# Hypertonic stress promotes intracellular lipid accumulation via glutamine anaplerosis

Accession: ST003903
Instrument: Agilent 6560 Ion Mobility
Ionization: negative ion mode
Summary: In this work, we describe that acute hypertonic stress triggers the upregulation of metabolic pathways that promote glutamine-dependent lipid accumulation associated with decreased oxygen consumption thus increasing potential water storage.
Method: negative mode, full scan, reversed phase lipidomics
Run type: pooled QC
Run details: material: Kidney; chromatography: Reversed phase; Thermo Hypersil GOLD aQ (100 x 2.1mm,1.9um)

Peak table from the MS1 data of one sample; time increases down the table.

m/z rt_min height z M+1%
335.0086 16.36 1.3e4 - -
962.7588 16.36 1.2e4 - -
279.0003 16.36 9.3e3 - -
663.6307 16.36 8.7e3 - -
165.0406 16.38 2.5e4 - -
313.0785 16.38 2.4e4 - -
1618.4022 16.38 1.6e4 1 123
327.0047 16.38 1.2e4 - -
232.9856 16.38 8.4e3 - -
259.1185 16.38 8.3e3 - -
244.9936 16.40 1.4e4 - -
285.0015 16.40 1.4e4 - -
305.0057 16.40 1.3e4 - -
218.9882 16.40 9.5e3 - -
1075.0627 16.40 8.1e3 - -
1079.0657 16.40 7.7e3 - -
266.9881 16.43 1.1e4 - -
267.0057 16.43 9.8e3 - -
305.0207 16.43 9.7e3 - -
242.9904 16.45 1.6e4 - -
297.0019 16.45 1.3e4 - -
471.0173 16.45 1.3e4 - -
945.8838 16.45 8.3e3 - -
857.8320 16.45 8.3e3 - -
1144.9284 16.46 1.3e4 - -
235.0001 16.46 9.6e3 - -
812.6535 16.48 1.2e4 - -
266.9981 16.48 1.0e4 - -
229.1441 16.48 8.8e3 - -
722.6673 16.50 2.5e4 1 56
573.0285 16.50 1.4e4 - -
185.0276 16.50 9.6e3 - -
832.6081 16.51 2.2e4 - -
830.5919 16.51 1.5e4 - -
1006.7849 16.51 1.5e4 - -
805.5795 16.51 1.5e4 - -
990.7877 16.51 1.3e4 1 67
802.5615 16.51 1.1e4 - -
790.5514 16.51 9.5e3 - -
875.8426 16.53 2.2e4 1 59
1157.0771 16.53 8.0e3 - -
964.7742 16.55 2.3e4 1 67
345.0051 16.55 1.4e4 - -
1032.8003 16.55 1.2e4 - -
220.9850 16.55 9.4e3 - -
1037.7872 16.55 9.4e3 - -
1161.0692 16.55 9.0e3 - -
1159.0763 16.55 8.0e3 - -
1044.9357 16.56 1.3e4 - -
781.0466 16.56 1.3e4 - -
871.8478 16.56 1.1e4 - -
369.0342 16.56 1.1e4 - -
311.0041 16.56 9.8e3 - -
212.9978 16.56 9.5e3 - -
244.9915 16.58 1.8e4 - -
581.0203 16.58 1.4e4 - -
296.9988 16.58 1.2e4 - -
271.1911 16.58 8.9e3 - -
369.0041 16.59 1.7e4 - -
241.0061 16.59 1.4e4 - -
865.0542 16.59 1.2e4 - -
317.0039 16.61 1.6e4 - -
1065.8111 16.61 1.3e4 - -
219.0038 16.61 1.0e4 - -
243.1601 16.61 8.4e3 - -
337.0081 16.63 1.3e4 - -
1013.7795 16.63 1.1e4 - -
267.0057 16.63 1.1e4 - -
266.9881 16.63 1.1e4 - -
313.0785 16.64 1.9e4 - -
165.0406 16.64 1.8e4 - -
431.0061 16.64 1.5e4 - -
1692.4202 16.64 1.3e4 1 133
272.9967 16.64 1.2e4 - -
1004.7703 16.64 1.0e4 - -
873.8542 16.64 9.4e3 - -
940.7705 16.66 2.3e4 1 56
304.9977 16.66 1.5e4 - -
619.6395 16.66 1.4e4 - -
517.0217 16.66 1.4e4 - -
666.5100 16.66 1.1e4 - -
265.0090 16.66 9.3e3 - -
1097.0736 16.66 9.2e3 - -
1107.0726 16.66 9.1e3 - -
1016.8039 16.66 8.8e3 - -
1173.0775 16.66 8.6e3 - -
1394.9154 16.66 8.4e3 - -
1155.0789 16.66 7.8e3 - -
266.9991 16.68 1.1e4 - -
235.0005 16.68 8.6e3 - -
1093.0709 16.68 8.6e3 - -
787.7893 16.69 9.8e3 - -
1008.8002 16.71 2.1e4 1 73
379.0094 16.71 1.5e4 - -
525.0252 16.71 1.5e4 - -
294.9961 16.71 1.4e4 - -
631.0320 16.71 1.2e4 - -
211.0006 16.71 8.1e3 - -
739.0433 16.73 1.4e4 - -
571.0290 16.73 1.4e4 - -
1294.9176 16.73 1.2e4 - -
292.9984 16.73 1.2e4 - -
1161.0778 16.73 9.2e3 - -
232.9853 16.73 9.0e3 - -
1167.0777 16.73 7.9e3 - -
1169.0785 16.73 7.7e3 - -
533.0244 16.74 1.6e4 - -
329.0052 16.74 1.4e4 - -
919.0578 16.74 1.2e4 - -
963.0629 16.74 1.1e4 - -
1125.0738 16.74 9.0e3 - -
229.1441 16.74 8.7e3 - -
1139.0767 16.74 8.6e3 - -
373.0104 16.76 2.4e4 - -
885.0558 16.76 1.2e4 - -
252.9909 16.76 1.1e4 - -
929.8884 16.76 1.1e4 - -
214.9976 16.76 8.6e3 - -
379.0126 16.78 1.3e4 - -
975.0627 16.78 1.1e4 - -
1175.0771 16.78 9.0e3 - -
229.0076 16.78 8.3e3 - -
1193.0788 16.78 8.2e3 - -
1344.9106 16.79 1.4e4 - -
273.0151 16.79 1.4e4 - -
267.0055 16.79 1.2e4 - -
266.9881 16.79 1.2e4 - -
1343.9014 16.79 9.2e3 - -
477.0207 16.81 1.5e4 - -
385.0114 16.81 1.4e4 - -
603.0317 16.81 1.3e4 - -
255.0055 16.81 1.0e4 - -
261.0008 16.81 9.2e3 - -
353.0081 16.83 1.6e4 - -
705.0404 16.83 1.5e4 - -
669.0365 16.83 1.3e4 - -
805.0484 16.83 1.3e4 - -
1369.9170 16.83 1.2e4 1 85
1395.9296 16.83 9.3e3 - -
469.0208 16.84 1.7e4 - -
284.9996 16.84 1.4e4 - -
699.0406 16.84 1.2e4 - -
214.9956 16.84 1.0e4 - -
898.6904 16.84 9.9e3 - -
280.9948 16.86 2.0e4 - -
242.9907 16.86 1.7e4 - -
529.0253 16.86 1.6e4 - -
283.0042 16.86 1.3e4 - -
251.0031 16.86 1.1e4 - -
1011.0657 16.86 1.1e4 - -
1171.0792 16.86 8.2e3 - -
199.0001 16.86 8.1e3 - -
547.0254 16.88 1.7e4 - -
501.0223 16.88 1.6e4 - -
513.0225 16.88 1.6e4 - -
661.0359 16.88 1.5e4 - -
837.0510 16.88 1.3e4 - -
847.0526 16.88 1.3e4 - -
845.8286 16.88 1.0e4 - -
445.0146 16.89 1.6e4 - -
254.9878 16.89 1.5e4 - -
264.9915 16.89 1.4e4 - -
491.0200 16.89 1.4e4 - -
839.0515 16.89 1.4e4 - -
401.0387 16.89 1.0e4 - -
1205.0806 16.89 8.8e3 - -
239.0594 16.91 2.2e4 - -
313.0784 16.91 1.5e4 - -
655.0360 16.91 1.4e4 - -
347.0074 16.91 1.2e4 - -
212.9976 16.91 1.0e4 - -
1023.8086 16.91 9.6e3 - -
623.0332 16.93 1.5e4 - -
645.0293 16.93 1.4e4 - -
304.9965 16.93 1.3e4 - -
997.7960 16.93 1.1e4 - -
431.0035 16.94 1.6e4 - -
673.0373 16.94 1.4e4 - -
721.0426 16.94 1.4e4 - -
297.0018 16.94 1.3e4 - -
305.0048 16.94 1.2e4 - -
144.9919 16.96 2.0e4 - -
276.9967 16.96 1.8e4 - -
1244.9210 16.96 1.5e4 - -
273.0092 16.96 1.3e4 - -
254.9951 16.96 1.3e4 - -
877.0550 16.96 1.2e4 - -
993.0647 16.96 1.1e4 - -
1105.0720 16.96 9.5e3 - -
1153.0783 16.96 8.1e3 - -
230.9878 16.98 1.9e4 - -
180.9906 16.98 1.2e4 - -
881.0554 16.98 1.2e4 - -
633.6533 16.98 1.2e4 - -
1089.0699 16.98 9.6e3 - -
259.1186 16.98 9.2e3 - -
1219.0827 16.98 7.9e3 - -
1447.9628 16.99 2.1e4 1 88
330.9966 16.99 1.8e4 - -
244.9864 16.99 1.8e4 - -
419.0150 16.99 1.5e4 - -
587.0280 16.99 1.4e4 - -
725.0416 16.99 1.4e4 - -
1049.0681 16.99 9.9e3 - -
1063.0666 16.99 9.5e3 - -
1396.9337 16.99 9.3e3 - -
1177.0752 16.99 8.8e3 - -
401.0101 17.01 1.9e4 - -
557.0280 17.01 1.5e4 - -
917.8893 17.01 1.4e4 1 60
644.9619 17.01 9.8e3 - -
329.1606 17.01 8.7e3 - -
1473.9800 17.01 8.2e3 - -
194.9895 17.03 2.2e4 - -
615.0319 17.03 1.5e4 - -
345.0024 17.03 1.5e4 - -
371.0103 17.03 1.4e4 - -
793.0476 17.03 1.3e4 - -
939.0600 17.03 1.1e4 - -
186.9996 17.03 9.9e3 - -
992.8057 17.03 9.3e3 - -
365.0120 17.04 1.5e4 - -
325.0021 17.04 1.5e4 - -
459.0182 17.04 1.4e4 - -
485.0186 17.04 1.4e4 - -
807.0486 17.04 1.4e4 - -
853.0532 17.04 1.3e4 - -
1203.0853 17.04 7.7e3 - -
966.7894 17.06 2.5e4 1 64
545.0233 17.06 1.6e4 - -
715.0405 17.06 1.5e4 - -
212.9992 17.06 1.0e4 - -
994.9369 17.06 8.4e3 - -
313.0062 17.08 1.6e4 - -
375.0061 17.08 1.5e4 - -
192.9908 17.08 1.4e4 - -
264.9962 17.08 1.3e4 - -
263.0030 17.08 1.2e4 - -
991.0643 17.08 1.0e4 - -
1151.0732 17.08 8.6e3 - -
244.9914 17.09 1.8e4 - -
266.9882 17.09 1.1e4 - -
369.0330 17.09 1.1e4 - -
218.9882 17.09 1.0e4 - -
373.1862 17.09 7.9e3 - -
433.0145 17.11 1.9e4 - -
511.0239 17.11 1.6e4 - -
665.0368 17.11 1.4e4 - -
349.0067 17.11 1.4e4 - -
927.0597 17.11 1.2e4 - -
933.0592 17.11 1.1e4 - -
942.7137 17.13 1.7e4 1 57
609.0315 17.13 1.5e4 - -
763.0454 17.13 1.3e4 - -
233.0037 17.13 1.1e4 - -
1005.0650 17.13 1.0e4 - -
1179.0786 17.13 8.6e3 - -
1125.0747 17.13 8.1e3 - -
1155.0772 17.13 7.9e3 - -
393.0102 17.14 1.3e4 - -
913.0588 17.14 1.1e4 - -
1187.0831 17.14 8.5e3 - -
1137.0733 17.14 8.4e3 - -
968.8017 17.16 1.4e4 - -
979.0635 17.16 1.1e4 - -
1400.9597 17.16 1.1e4 - -
1394.9146 17.16 1.1e4 - -
219.0036 17.16 1.0e4 - -
755.0445 17.18 1.5e4 - -
239.0596 17.18 1.4e4 - -
585.0290 17.18 1.4e4 - -
443.0165 17.18 1.4e4 - -
791.0467 17.18 1.3e4 - -
327.0039 17.18 1.3e4 - -
235.0001 17.18 1.0e4 - -
1163.0778 17.18 8.9e3 - -
1189.0819 17.18 8.8e3 - -
1165.0781 17.18 8.2e3 - -
1217.0843 17.18 8.0e3 - -
481.0085 17.19 1.5e4 - -
245.0023 17.19 1.5e4 - -
613.0301 17.19 1.5e4 - -
457.0171 17.19 1.4e4 - -
841.0508 17.19 1.3e4 - -
1010.8157 17.21 2.4e4 1 61
794.9519 17.21 1.5e4 - -
254.9881 17.21 1.4e4 - -
737.0431 17.21 1.4e4 - -
735.0442 17.21 1.4e4 - -
717.0425 17.21 1.3e4 - -
869.0539 17.21 1.2e4 - -
279.0020 17.21 1.1e4 - -
216.9919 17.21 1.1e4 - -
265.0088 17.21 9.4e3 - -
900.7061 17.23 2.6e4 - -
687.0388 17.23 1.4e4 - -
825.0502 17.23 1.3e4 - -
643.0352 17.24 1.6e4 - -
337.0004 17.24 1.5e4 - -
630.9639 17.24 8.9e3 - -
887.7218 17.26 1.7e4 1 59
693.0387 17.26 1.5e4 - -
231.0039 17.26 1.5e4 - -
1345.9164 17.26 1.5e4 1 87
294.9959 17.26 1.4e4 - -
879.0552 17.26 1.3e4 - -
266.9879 17.26 1.2e4 - -
260.9967 17.26 9.7e3 - -
1149.0763 17.26 8.9e3 - -
901.7093 17.28 1.6e4 - -
359.0038 17.28 1.5e4 - -
671.0382 17.28 1.4e4 - -
271.0004 17.28 1.1e4 - -
1201.0836 17.28 7.9e3 - -
1203.0827 17.28 7.7e3 - -
873.8630 17.29 1.6e4 1 80
683.0381 17.29 1.5e4 - -
773.0452 17.29 1.4e4 - -
243.0045 17.29 1.0e4 - -
1117.0730 17.29 9.7e3 - -
481.0055 17.31 1.5e4 - -
292.9954 17.31 1.1e4 - -
222.9994 17.31 9.8e3 - -
257.1756 17.31 8.5e3 - -
413.0128 17.32 1.6e4 - -
274.9988 17.32 1.4e4 - -
769.0460 17.32 1.4e4 - -
943.0603 17.32 1.2e4 - -
212.9967 17.32 9.6e3 - -
845.8531 17.32 8.1e3 - -
797.0483 17.34 1.4e4 - -
1147.0746 17.34 9.4e3 - -
387.2025 17.34 8.6e3 - -
1025.8237 17.36 1.5e4 1 66
201.1129 17.36 7.7e3 - -
1449.9779 17.37 2.4e4 - -
262.9937 17.37 1.1e4 - -
1477.0018 17.37 9.2e3 - -
662.6901 17.37 9.1e3 - -
271.1909 17.39 1.1e4 - -
215.0922 17.39 1.0e4 - -
327.2536 17.39 8.4e3 - -
243.1600 17.41 1.1e4 - -
313.2381 17.41 1.0e4 - -
1450.9839 17.42 2.0e4 - -
661.6866 17.42 1.5e4 - -
257.1387 17.42 7.9e3 - -
1475.9947 17.44 1.1e4 - -
239.0595 17.46 2.4e4 - -
313.0783 17.46 1.9e4 - -
165.0407 17.46 1.4e4 - -
329.1605 17.46 1.0e4 - -
1385.9492 17.46 9.5e3 1 93
675.6997 17.47 1.3e4 - -
1177.0785 17.49 8.1e3 - -
294.9987 17.51 1.3e4 - -
297.0019 17.51 1.2e4 - -
407.0148 17.51 1.2e4 - -
649.0345 17.52 1.3e4 - -
1077.0693 17.52 1.0e4 - -
1185.0827 17.52 8.7e3 - -
244.9864 17.54 1.7e4 - -
380.9997 17.54 1.7e4 - -
581.0207 17.54 1.4e4 - -
744.9555 17.54 1.4e4 - -
887.0552 17.54 1.2e4 - -
252.9910 17.54 9.7e3 - -
1131.0737 17.54 9.4e3 - -
261.0013 17.54 8.2e3 - -
680.9605 17.54 7.9e3 - -
894.9443 17.56 2.1e4 - -
479.0216 17.56 1.5e4 - -
245.0025 17.56 1.3e4 - -
264.9912 17.56 1.2e4 - -
849.6785 17.56 1.2e4 - -
971.0605 17.56 1.1e4 - -
272.9971 17.56 1.1e4 - -
271.0034 17.56 9.7e3 - -
1085.0727 17.56 9.6e3 - -
232.9852 17.56 8.0e3 - -
799.0494 17.57 1.3e4 - -
749.0451 17.57 1.2e4 - -
945.0595 17.57 1.2e4 - -
931.0589 17.57 1.1e4 - -
1101.0724 17.57 1.0e4 - -
1093.0717 17.57 9.3e3 - -
1091.0708 17.57 9.0e3 - -
1141.0785 17.57 8.8e3 - -
959.9368 17.57 8.6e3 - -
1153.0773 17.57 8.1e3 - -
1183.0841 17.57 7.7e3 - -
563.0261 17.59 1.5e4 - -
627.0324 17.59 1.4e4 - -
304.9968 17.59 1.4e4 - -
713.0387 17.59 1.4e4 - -
531.0102 17.59 1.3e4 - -
835.0517 17.59 1.3e4 - -
694.9591 17.59 1.1e4 - -
1119.0735 17.59 9.1e3 - -
1129.0764 17.59 8.9e3 - -
